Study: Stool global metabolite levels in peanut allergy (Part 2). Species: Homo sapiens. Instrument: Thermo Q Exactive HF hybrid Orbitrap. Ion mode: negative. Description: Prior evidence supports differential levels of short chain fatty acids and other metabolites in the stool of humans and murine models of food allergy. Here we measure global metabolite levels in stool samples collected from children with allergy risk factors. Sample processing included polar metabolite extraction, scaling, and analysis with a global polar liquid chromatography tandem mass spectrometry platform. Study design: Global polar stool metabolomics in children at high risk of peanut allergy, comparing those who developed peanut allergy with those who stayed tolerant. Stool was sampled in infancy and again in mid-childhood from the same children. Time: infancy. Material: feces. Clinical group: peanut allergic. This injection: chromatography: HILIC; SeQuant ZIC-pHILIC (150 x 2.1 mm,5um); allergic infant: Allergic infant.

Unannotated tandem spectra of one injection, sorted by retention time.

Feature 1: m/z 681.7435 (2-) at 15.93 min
(59.0128 60),(71.0128 49),(73.0284 35),(89.0234 39),(97.0286 22),(101.0235 56),(113.0235 29),(161.0450 100),
(179.0558 58),(642.7291 35)

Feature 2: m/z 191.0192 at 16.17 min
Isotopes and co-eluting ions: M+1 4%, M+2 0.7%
(57.0335 4),(85.0285 18),(87.0078 26),(111.0079 100),(129.0185 8),(173.0088 8),(191.0195 31)

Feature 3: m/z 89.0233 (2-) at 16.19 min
(71.0129 3),(87.0075 2),(89.0234 100),(107.8768 1)

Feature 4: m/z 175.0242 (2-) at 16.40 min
(69.0335 13),(87.0441 17),(113.0234 9),(131.0341 8),(157.0136 100),(175.0243 22)

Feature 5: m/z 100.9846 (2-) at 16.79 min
(56.9947 100),(60.9920 47),(70.1963 4),(73.0282 6),(76.4269 5),(79.9282 5)

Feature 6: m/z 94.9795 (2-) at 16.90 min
(76.9691 100),(94.9797 43)

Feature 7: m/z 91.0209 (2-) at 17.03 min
(59.9662 12),(74.9897 100),(75.9610 5),(91.0212 17),(93.0004 67)

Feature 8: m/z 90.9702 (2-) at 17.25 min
(59.9662 11),(74.9897 100),(75.9612 4),(90.9703 11),(93.0003 74)

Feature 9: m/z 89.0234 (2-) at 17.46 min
(71.0126 2),(76.4543 1),(83.5607 1),(87.0075 2),(89.0234 100)

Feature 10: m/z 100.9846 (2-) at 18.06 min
(56.9947 100),(60.9920 59),(70.2150 6),(70.2193 6),(73.2339 7),(76.4391 6),(76.4565 6),(76.4755 5),
(83.5636 6),(86.3670 5)

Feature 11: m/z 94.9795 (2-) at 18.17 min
(76.9690 100),(94.9797 42)

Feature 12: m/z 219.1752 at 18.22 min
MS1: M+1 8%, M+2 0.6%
(58.9325 1),(70.0989 1),(75.9593 1),(77.9370 1),(100.9167 1),(157.8473 1),(163.0601 1),(219.1755 100)

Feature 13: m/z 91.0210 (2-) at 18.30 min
(59.9662 12),(74.9898 100),(91.0212 18),(93.0004 69)

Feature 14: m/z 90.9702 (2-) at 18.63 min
(59.9662 10),(74.9897 100),(75.9612 6),(90.9704 12),(93.0004 70)

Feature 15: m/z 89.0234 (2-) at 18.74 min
(71.0130 3),(76.5499 1),(87.0075 2),(89.0235 100),(96.2238 1)

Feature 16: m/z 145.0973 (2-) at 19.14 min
(54.1254 1),(64.4116 1),(73.5200 1),(77.9391 1),(107.8738 1),(133.3867 1),(145.0976 100),(155.5802 1),
(158.4867 1),(159.0577 1)

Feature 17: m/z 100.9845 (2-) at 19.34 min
(56.9947 100),(60.9921 57),(70.2502 4),(77.9451 5),(86.3674 5),(87.5086 4),(87.6006 4),(90.2544 4)

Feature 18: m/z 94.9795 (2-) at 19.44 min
(76.9690 100),(94.9796 39)

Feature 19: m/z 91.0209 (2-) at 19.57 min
(59.9663 11),(74.9897 100),(75.9611 5),(91.0212 17),(93.0003 69)

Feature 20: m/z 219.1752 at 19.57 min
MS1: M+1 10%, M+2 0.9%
(80.0312 1),(107.8867 1),(219.1755 100)

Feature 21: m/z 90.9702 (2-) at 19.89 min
(59.9662 12),(74.9898 100),(75.9612 4),(90.9704 12),(93.0004 72)

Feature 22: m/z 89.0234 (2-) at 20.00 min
(70.3169 1),(71.0128 3),(73.3343 1),(87.0078 2),(89.0235 100),(96.2281 1),(107.8825 1)

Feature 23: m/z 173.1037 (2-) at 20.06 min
(131.0818 100),(156.0773 7),(173.1040 19)

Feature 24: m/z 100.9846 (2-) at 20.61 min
(56.9947 100),(60.9920 52),(73.3425 4),(76.5436 5),(83.6611 5),(83.6899 5),(91.8250 4),(107.8938 5)

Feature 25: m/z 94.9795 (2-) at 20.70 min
(76.9690 100),(94.9797 43)

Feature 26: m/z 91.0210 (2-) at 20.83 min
(59.9663 12),(74.9898 100),(75.9612 4),(91.0212 19),(93.0004 71)

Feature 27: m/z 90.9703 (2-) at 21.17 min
(59.9662 11),(74.9898 100),(90.9704 12),(93.0004 70)

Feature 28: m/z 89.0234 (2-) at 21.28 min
(71.0129 3),(73.0489 1),(76.2562 1),(76.2607 1),(87.0076 2),(89.0234 100)

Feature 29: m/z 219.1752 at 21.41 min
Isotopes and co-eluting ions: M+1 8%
(80.0414 1),(80.0472 1),(80.0609 1),(91.9068 1),(107.8844 1),(128.0596 1),(219.1755 100)

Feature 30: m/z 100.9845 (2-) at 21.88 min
(54.1332 4),(56.9947 100),(58.9430 4),(60.9921 65),(64.4237 4),(73.2808 4),(83.4831 4)

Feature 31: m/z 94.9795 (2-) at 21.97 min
(76.9690 100),(94.9796 42)

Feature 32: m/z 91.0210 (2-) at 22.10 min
(59.9662 9),(74.9898 100),(75.9612 6),(91.0211 19),(93.0004 70)

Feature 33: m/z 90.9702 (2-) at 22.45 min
(59.9662 12),(74.9898 100),(75.9614 5),(90.9704 13),(93.0004 72)

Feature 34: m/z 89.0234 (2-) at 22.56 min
(71.0128 3),(73.2854 1),(87.0073 2),(89.0234 100)

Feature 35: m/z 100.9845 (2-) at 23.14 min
(56.9947 100),(60.9920 48),(64.4189 4),(73.0282 4),(73.2356 4),(76.5260 4),(76.5819 4),(107.8841 5)

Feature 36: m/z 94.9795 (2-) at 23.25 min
(76.9690 100),(94.9797 41)

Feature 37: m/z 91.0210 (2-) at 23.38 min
(59.9662 11),(74.9898 100),(75.9612 4),(91.0212 17),(93.0004 68)

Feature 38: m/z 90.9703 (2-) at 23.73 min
(59.9662 11),(74.9898 100),(75.9612 5),(90.9704 13),(93.0004 71)

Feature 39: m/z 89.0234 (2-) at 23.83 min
(71.0128 4),(87.0077 2),(89.0235 100),(96.2223 1)

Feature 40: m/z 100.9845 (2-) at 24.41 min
(56.9947 100),(58.9344 5),(60.9920 51),(70.3282 4),(73.3326 5),(76.4777 4),(76.5754 5),(77.9403 5),
(83.6635 5),(107.8752 5)

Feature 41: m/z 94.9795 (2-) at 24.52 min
(76.9690 100),(94.9797 45)

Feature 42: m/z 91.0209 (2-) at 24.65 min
(59.9662 10),(74.9898 100),(75.9611 5),(91.0213 17),(93.0004 65)

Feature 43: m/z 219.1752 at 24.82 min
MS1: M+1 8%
(77.9345 1),(80.0172 1),(80.0601 1),(84.0588 1),(91.9046 1),(101.0203 1),(133.0652 1),(183.7802 1),
(219.1756 100)

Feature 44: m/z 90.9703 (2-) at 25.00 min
(59.9663 10),(74.9898 100),(75.9612 5),(90.9704 11),(93.0004 68)

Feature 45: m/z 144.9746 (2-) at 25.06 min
(56.9945 100),(58.9362 64),(76.5512 62),(77.9413 80),(80.0108 59),(83.6876 65),(86.3648 58),(87.6296 62),
(133.3002 65),(155.4821 71)

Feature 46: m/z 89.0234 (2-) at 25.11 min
(71.0128 3),(87.0074 2),(89.0235 100),(96.2257 1)

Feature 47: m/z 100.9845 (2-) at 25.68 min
(56.9947 100),(60.9920 56)

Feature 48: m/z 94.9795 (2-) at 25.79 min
(76.9690 100),(94.9797 39)

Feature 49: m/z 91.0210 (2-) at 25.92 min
(59.9663 10),(74.9898 100),(91.0212 18),(93.0004 68)

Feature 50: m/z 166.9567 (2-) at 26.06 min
(56.9947 13),(59.9844 13),(60.9921 29),(122.9668 100),(140.9775 24),(155.4845 4),(166.9572 40),(184.9676 12)

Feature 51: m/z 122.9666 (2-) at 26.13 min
(54.1250 20),(56.9946 100),(59.9840 62),(70.3776 15),(70.6932 17),(73.4052 16),(77.9376 17),(86.3606 21),
(96.2205 16),(133.3225 18)

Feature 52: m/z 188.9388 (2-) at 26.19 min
(56.9947 27),(59.9842 24),(155.4584 1),(162.9598 3),(183.6625 1),(188.9391 100),(206.9498 19)

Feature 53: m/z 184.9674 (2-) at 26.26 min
(56.9947 19),(60.9921 24),(96.9875 6),(122.9668 100),(140.9773 24),(166.9569 41),(184.9676 14)

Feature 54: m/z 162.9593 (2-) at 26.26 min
(56.9947 100),(122.9667 75),(140.9771 20),(162.9596 30),(166.9572 29),(184.9673 7)

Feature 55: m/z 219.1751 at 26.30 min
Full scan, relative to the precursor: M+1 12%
(87.8933 1),(107.8818 1),(203.1434 1),(207.2646 1),(219.1756 100)

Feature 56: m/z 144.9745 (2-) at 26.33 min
(56.9947 100),(60.9918 12),(73.4923 12),(73.4965 10),(76.7239 10),(76.7283 9),(77.9348 10),(121.7730 10),
(133.3698 13),(155.5602 11)

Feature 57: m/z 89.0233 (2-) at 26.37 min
(59.0125 1),(67.4935 1),(70.4101 1),(70.4217 1),(71.0129 3),(76.5838 1),(87.0072 1),(89.0235 100)

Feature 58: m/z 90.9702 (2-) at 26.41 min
(59.9662 11),(74.9897 100),(75.9613 4),(90.9705 8),(93.0004 67)

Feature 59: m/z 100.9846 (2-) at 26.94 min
(56.9947 100),(60.9920 51)

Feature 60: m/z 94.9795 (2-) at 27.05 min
(76.9690 100),(94.9797 42)

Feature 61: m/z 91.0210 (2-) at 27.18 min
(59.9662 12),(74.9897 100),(75.9612 5),(91.0211 17),(93.0004 67)

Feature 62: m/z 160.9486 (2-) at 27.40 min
(60.9921 100),(72.9687 47),(116.9585 24)

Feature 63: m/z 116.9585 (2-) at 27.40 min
(60.9920 100),(72.9687 28),(73.0284 10),(96.2266 4),(133.2855 4)

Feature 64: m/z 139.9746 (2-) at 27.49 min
(73.3989 79),(73.4033 81),(76.6296 79),(76.6805 76),(77.9385 80),(83.7495 84),(87.6906 79),(106.5942 77),
(107.8725 100),(118.4299 79)

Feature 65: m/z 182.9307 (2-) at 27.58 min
(56.9946 20),(59.9840 12),(60.9921 53),(138.9407 100),(155.6566 4),(156.9512 14),(182.9311 47)

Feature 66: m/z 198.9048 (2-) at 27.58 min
(59.9841 4),(60.9920 100),(154.9148 50),(172.9256 8),(198.9052 21)

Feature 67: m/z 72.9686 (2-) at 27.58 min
(64.4128 77),(64.7095 74),(67.3889 84),(70.1864 88),(70.3045 76),(76.4604 88),(76.4652 95),(76.5300 83),
(76.5584 80),(83.5687 100)

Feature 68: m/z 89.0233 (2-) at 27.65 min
(58.9357 1),(71.0125 2),(87.0077 3),(89.0234 100),(107.8759 1)

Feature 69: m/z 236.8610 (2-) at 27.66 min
(59.9842 22),(60.9920 5),(72.9687 36),(130.9383 3),(236.8614 100)

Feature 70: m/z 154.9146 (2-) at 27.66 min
(58.9327 17),(59.9839 69),(72.9688 100),(73.4659 17),(76.6486 16),(83.8249 17),(96.2222 18),(101.3507 16),
(133.3987 18),(159.0551 16)

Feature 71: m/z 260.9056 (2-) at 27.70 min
(60.9920 100),(72.9687 38),(116.9587 89),(154.9148 62),(160.9490 27),(172.9251 9),(198.9053 48),(204.9129 33),
(216.9156 5)

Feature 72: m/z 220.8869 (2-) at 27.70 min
(56.9947 24),(59.9842 25),(72.9687 9),(120.9715 1),(220.8873 100)

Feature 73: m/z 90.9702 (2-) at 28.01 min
(59.9662 12),(74.9898 100),(75.9612 5),(90.9703 9),(93.0004 67)

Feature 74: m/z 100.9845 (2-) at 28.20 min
(56.9947 100),(60.9920 63),(79.9652 4)

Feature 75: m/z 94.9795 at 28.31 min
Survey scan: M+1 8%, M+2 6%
(76.9690 100),(94.9797 43)

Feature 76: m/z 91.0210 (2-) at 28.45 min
(59.9662 11),(74.9898 100),(75.9612 5),(91.0211 19),(93.0004 70)

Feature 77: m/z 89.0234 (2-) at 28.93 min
(59.0126 1),(71.0129 3),(87.0074 2),(89.0235 100)

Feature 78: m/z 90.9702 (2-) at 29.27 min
(59.9662 10),(74.9898 100),(75.9612 4),(90.9704 13),(93.0004 70)

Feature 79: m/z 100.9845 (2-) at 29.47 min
(56.9947 100),(60.9920 51)

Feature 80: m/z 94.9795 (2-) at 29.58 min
(76.9690 100),(94.9798 43)

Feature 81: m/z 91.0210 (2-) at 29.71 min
(59.9662 13),(74.9898 100),(75.9611 5),(91.0211 17),(93.0004 69)
